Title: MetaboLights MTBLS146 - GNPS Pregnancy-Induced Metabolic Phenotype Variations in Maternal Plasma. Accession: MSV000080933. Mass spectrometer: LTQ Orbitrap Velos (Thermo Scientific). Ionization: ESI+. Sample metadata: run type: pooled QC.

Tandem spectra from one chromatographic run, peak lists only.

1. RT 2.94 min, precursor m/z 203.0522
88.102|10, 116.147|19, 129.110|25, 131.064|14, 133.168|15, 143.130|24, 145.111|10, 147.149|15, 150.091|15, 157.053|59, 159.100|42, 160.096|25, 170.979|25, 172.136|13, 173.030|12, 175.068|39, 185.089|100, 186.059|13

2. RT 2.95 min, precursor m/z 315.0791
137.141|7, 138.037|5, 182.048|55, 211.068|5, 225.046|5, 239.108|15, 253.126|7, 256.196|6, 257.148|100, 271.134|8

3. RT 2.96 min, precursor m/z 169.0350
111.143|7, 123.114|14, 125.069|9, 126.078|11, 127.143|6, 137.029|11, 141.043|100, 151.090|40, 152.027|48

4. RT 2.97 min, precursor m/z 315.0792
137.151|6, 138.102|7, 154.015|4, 182.085|56, 211.110|5, 239.124|17, 253.155|7, 256.176|7, 257.148|100, 271.192|9

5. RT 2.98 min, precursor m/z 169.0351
109.072|7, 123.110|11, 125.088|7, 126.118|8, 127.059|6, 137.047|9, 141.057|100, 151.069|34, 151.999|47

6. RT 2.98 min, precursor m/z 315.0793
137.157|6, 138.092|6, 154.035|4, 182.061|56, 211.086|6, 225.067|4, 239.091|17, 253.152|7, 256.158|7, 257.152|100, 271.167|10

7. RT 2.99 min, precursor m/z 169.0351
109.118|6, 111.113|5, 123.138|12, 125.065|8, 126.046|10, 127.119|6, 137.007|9, 141.031|100, 151.046|41, 151.997|46

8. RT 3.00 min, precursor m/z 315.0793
137.143|6, 138.084|6, 154.033|4, 182.064|58, 211.101|6, 225.134|4, 239.134|17, 253.142|7, 256.155|6, 257.144|100, 271.157|10

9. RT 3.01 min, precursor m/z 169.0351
109.037|6, 111.097|5, 125.071|8, 126.049|9, 127.032|6, 137.075|8, 141.042|100, 151.108|33, 152.016|43

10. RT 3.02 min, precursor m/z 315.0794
138.109|5, 182.094|55, 211.112|6, 225.113|4, 239.144|17, 253.207|7, 256.189|7, 257.181|100, 271.153|9, 297.194|4

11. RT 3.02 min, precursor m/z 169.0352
109.104|7, 111.130|4, 123.123|10, 125.082|7, 127.085|6, 136.991|10, 141.036|100, 151.093|33, 152.018|45

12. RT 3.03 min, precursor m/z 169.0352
109.134|5, 111.129|6, 123.079|10, 125.052|6, 126.048|8, 127.118|6, 133.103|5, 137.099|9, 141.047|100, 141.979|5, 151.041|27, 152.013|44

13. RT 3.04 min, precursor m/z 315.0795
137.155|5, 138.103|5, 182.065|55, 211.175|5, 239.145|17, 253.178|8, 256.157|6, 257.150|100, 271.159|8

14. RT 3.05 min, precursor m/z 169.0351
109.106|6, 125.071|7, 126.094|8, 127.088|4, 137.063|7, 141.065|100, 151.082|27, 152.026|43

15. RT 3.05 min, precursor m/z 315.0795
137.160|6, 138.065|5, 182.035|55, 211.029|5, 239.086|16, 253.118|7, 256.180|7, 257.105|100, 271.099|9

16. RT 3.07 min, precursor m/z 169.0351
109.135|6, 111.112|5, 123.095|8, 125.142|6, 126.046|8, 127.112|5, 137.008|8, 141.058|100, 151.061|27, 152.005|39

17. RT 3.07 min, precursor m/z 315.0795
137.164|6, 138.120|6, 182.064|55, 211.116|6, 239.144|15, 253.174|7, 256.140|7, 257.148|100, 271.143|9

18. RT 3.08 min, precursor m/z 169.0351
109.144|6, 123.156|9, 126.060|7, 127.103|5, 137.097|8, 141.074|100, 142.027|4, 151.084|24, 152.029|41

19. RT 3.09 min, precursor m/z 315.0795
137.174|7, 138.117|6, 154.150|4, 182.087|55, 211.131|5, 239.154|16, 253.205|7, 256.196|6, 257.172|100, 271.181|9

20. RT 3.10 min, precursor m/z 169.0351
109.112|4, 123.138|7, 125.151|4, 126.097|8, 137.050|7, 141.073|100, 151.088|21, 152.041|36

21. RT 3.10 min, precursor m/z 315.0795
137.142|7, 138.068|5, 182.093|56, 211.108|7, 239.132|16, 253.146|8, 256.195|8, 257.155|100, 271.159|10, 297.053|4

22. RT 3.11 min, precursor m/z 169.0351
109.066|4, 123.123|9, 125.052|5, 126.042|10, 127.141|6, 136.939|6, 141.026|100, 151.039|23, 152.019|45

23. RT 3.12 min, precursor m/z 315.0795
137.144|7, 138.080|6, 182.058|57, 211.102|6, 239.138|16, 253.153|8, 256.129|7, 257.141|100, 271.143|10, 283.179|4, 297.161|4

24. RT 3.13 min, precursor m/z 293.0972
132.156|100, 247.143|72, 275.171|5

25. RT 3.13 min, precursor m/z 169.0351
109.126|4, 123.077|7, 125.152|5, 126.057|9, 127.112|5, 136.995|6, 141.035|100, 151.068|22, 152.018|38

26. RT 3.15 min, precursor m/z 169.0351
125.099|5, 126.077|8, 127.129|4, 137.021|5, 141.064|100, 151.121|19, 152.039|42

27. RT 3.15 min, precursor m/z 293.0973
134.150|4, 247.165|100, 275.163|5

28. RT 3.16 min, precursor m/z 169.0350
123.138|5, 125.089|5, 126.133|7, 137.082|5, 141.031|100, 142.007|4, 151.062|17, 152.009|41

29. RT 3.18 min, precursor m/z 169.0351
123.110|5, 125.105|4, 126.073|9, 137.055|5, 141.067|100, 151.027|16, 152.044|36

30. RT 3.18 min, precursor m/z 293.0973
132.148|100, 247.125|79, 275.164|5

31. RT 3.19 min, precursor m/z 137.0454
81.107|15, 91.057|15, 93.069|14, 95.083|21, 109.082|52, 118.983|100, 120.097|7

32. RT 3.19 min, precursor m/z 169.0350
126.070|8, 137.119|5, 141.037|100, 151.073|15, 152.013|41

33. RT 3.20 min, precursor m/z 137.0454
81.075|12, 91.080|14, 93.078|20, 109.090|54, 118.989|100, 120.129|9

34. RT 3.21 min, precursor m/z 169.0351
123.118|4, 126.075|8, 136.990|5, 141.045|100, 151.070|15, 152.028|39

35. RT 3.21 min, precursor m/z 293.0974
132.130|100, 247.095|76, 275.136|6

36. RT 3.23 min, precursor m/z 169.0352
125.044|5, 126.077|10, 136.956|4, 141.011|100, 151.062|15, 152.008|38

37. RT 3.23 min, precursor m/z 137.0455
81.083|13, 91.016|12, 95.124|22, 107.063|4, 109.088|51, 119.001|100, 120.160|7

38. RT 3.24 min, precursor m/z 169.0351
126.045|7, 137.070|4, 141.049|100, 151.072|12, 152.009|32

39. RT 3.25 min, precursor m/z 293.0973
134.130|4, 202.997|7, 247.155|100, 275.170|9

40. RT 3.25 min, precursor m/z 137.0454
81.095|14, 91.007|13, 107.057|4, 109.122|54, 110.144|6, 119.020|100, 120.124|5

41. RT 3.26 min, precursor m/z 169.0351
123.128|4, 125.116|4, 126.167|8, 137.053|4, 141.077|100, 142.031|4, 151.096|14, 152.049|39

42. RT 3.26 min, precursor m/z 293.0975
132.139|100, 247.121|79, 275.108|7

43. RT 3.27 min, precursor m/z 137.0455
91.021|19, 95.113|24, 109.058|42, 118.976|100, 120.142|9

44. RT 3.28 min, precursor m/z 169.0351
125.087|5, 126.068|6, 141.059|100, 151.071|17, 152.009|36

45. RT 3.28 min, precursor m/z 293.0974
134.127|4, 203.057|7, 247.152|100, 249.138|4, 275.109|9

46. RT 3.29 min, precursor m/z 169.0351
123.157|4, 126.027|9, 137.020|6, 141.065|100, 151.115|15, 152.002|34

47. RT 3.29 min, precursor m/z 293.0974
132.160|100, 202.993|6, 247.127|82, 249.009|4, 275.070|8

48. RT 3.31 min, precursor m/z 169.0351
109.084|4, 125.013|5, 126.026|9, 127.113|6, 136.995|5, 141.033|100, 142.134|4, 151.032|17, 152.012|41

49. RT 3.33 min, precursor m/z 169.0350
125.043|5, 126.051|8, 127.052|6, 137.087|8, 141.099|100, 151.123|20, 152.034|39

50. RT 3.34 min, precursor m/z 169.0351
109.131|5, 125.079|7, 126.062|8, 127.095|8, 137.006|8, 141.082|100, 142.102|5, 151.138|24, 152.083|44

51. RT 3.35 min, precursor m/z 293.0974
132.124|100, 202.945|7, 247.100|94, 248.996|4, 275.051|10

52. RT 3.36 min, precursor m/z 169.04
109.092|5, 123.117|10, 125.083|7, 126.063|10, 127.101|6, 136.988|9, 141.057|100, 151.064|23, 152.002|37

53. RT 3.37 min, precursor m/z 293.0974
132.141|100, 202.940|9, 247.056|89, 275.103|10

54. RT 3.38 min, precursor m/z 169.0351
111.125|6, 123.111|12, 125.081|10, 126.103|9, 127.067|11, 133.059|4, 137.104|12, 141.056|100, 151.083|28, 152.044|37

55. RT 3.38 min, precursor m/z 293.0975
132.145|100, 202.959|9, 247.088|91, 275.100|12

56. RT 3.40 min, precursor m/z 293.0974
132.151|100, 202.964|11, 247.085|94, 249.050|5, 275.098|13

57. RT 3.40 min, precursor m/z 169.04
109.063|11, 111.120|8, 123.108|15, 125.072|13, 126.034|10, 127.020|14, 133.079|4, 136.991|13, 141.034|100, 151.053|34, 152.012|34

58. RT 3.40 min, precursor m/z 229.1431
70.083|5, 111.139|6, 129.095|33, 141.082|6, 142.092|28, 147.058|39, 193.120|14, 211.122|100

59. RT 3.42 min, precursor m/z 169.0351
109.103|10, 111.104|9, 123.095|18, 125.076|17, 126.108|10, 127.059|15, 133.155|6, 137.027|14, 141.073|100, 151.091|48, 151.998|40

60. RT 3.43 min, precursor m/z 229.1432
70.089|4, 88.114|6, 111.089|5, 129.071|31, 141.125|5, 142.090|27, 147.098|39, 193.141|13, 211.113|100

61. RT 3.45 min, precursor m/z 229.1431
70.069|5, 83.116|4, 111.090|6, 129.085|32, 141.116|5, 142.098|23, 147.071|40, 193.146|12, 211.115|100

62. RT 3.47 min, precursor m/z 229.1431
70.086|5, 88.116|6, 111.085|7, 129.088|31, 141.089|5, 142.103|27, 147.060|40, 193.081|12, 211.125|100

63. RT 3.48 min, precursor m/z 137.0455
91.063|9, 93.119|19, 95.111|22, 109.103|42, 118.978|100, 120.157|10

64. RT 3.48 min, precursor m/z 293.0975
132.117|96, 159.158|4, 202.926|14, 228.948|4, 230.994|4, 247.071|100, 249.069|4, 275.060|16

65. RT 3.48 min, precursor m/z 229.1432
70.091|5, 88.122|5, 111.092|6, 129.084|30, 141.123|5, 142.120|25, 147.068|41, 193.134|12, 211.120|100

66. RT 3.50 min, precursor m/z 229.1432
70.078|4, 83.098|4, 88.104|5, 111.072|6, 129.048|34, 141.101|4, 142.101|23, 147.058|37, 193.107|14, 197.066|4, 211.112|100

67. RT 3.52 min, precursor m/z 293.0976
132.153|95, 202.986|15, 228.980|6, 247.083|100, 249.083|5, 264.977|5, 275.117|17

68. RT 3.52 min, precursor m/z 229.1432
83.097|4, 111.107|6, 129.062|31, 141.116|4, 142.117|25, 147.057|37, 193.086|12, 211.129|100

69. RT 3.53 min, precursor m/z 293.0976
132.151|89, 202.949|15, 228.963|5, 247.061|100, 249.019|4, 265.004|4, 275.099|17

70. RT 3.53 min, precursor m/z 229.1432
111.083|6, 129.077|33, 141.047|5, 142.126|24, 147.071|39, 193.127|13, 211.115|100

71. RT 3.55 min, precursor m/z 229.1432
70.065|5, 88.104|6, 111.076|6, 129.078|37, 141.132|6, 142.110|22, 147.067|39, 193.095|14, 211.120|100, 211.773|4

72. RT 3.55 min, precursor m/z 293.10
132.147|93, 202.933|16, 228.948|6, 247.032|100, 249.041|5, 264.926|5, 275.090|17

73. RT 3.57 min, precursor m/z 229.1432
83.103|4, 88.096|5, 111.107|7, 129.072|34, 141.104|4, 142.101|23, 147.076|38, 193.128|12, 211.100|100

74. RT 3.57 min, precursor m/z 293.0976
132.136|93, 202.920|13, 228.999|5, 230.976|4, 247.026|100, 249.046|6, 265.029|4, 275.078|16
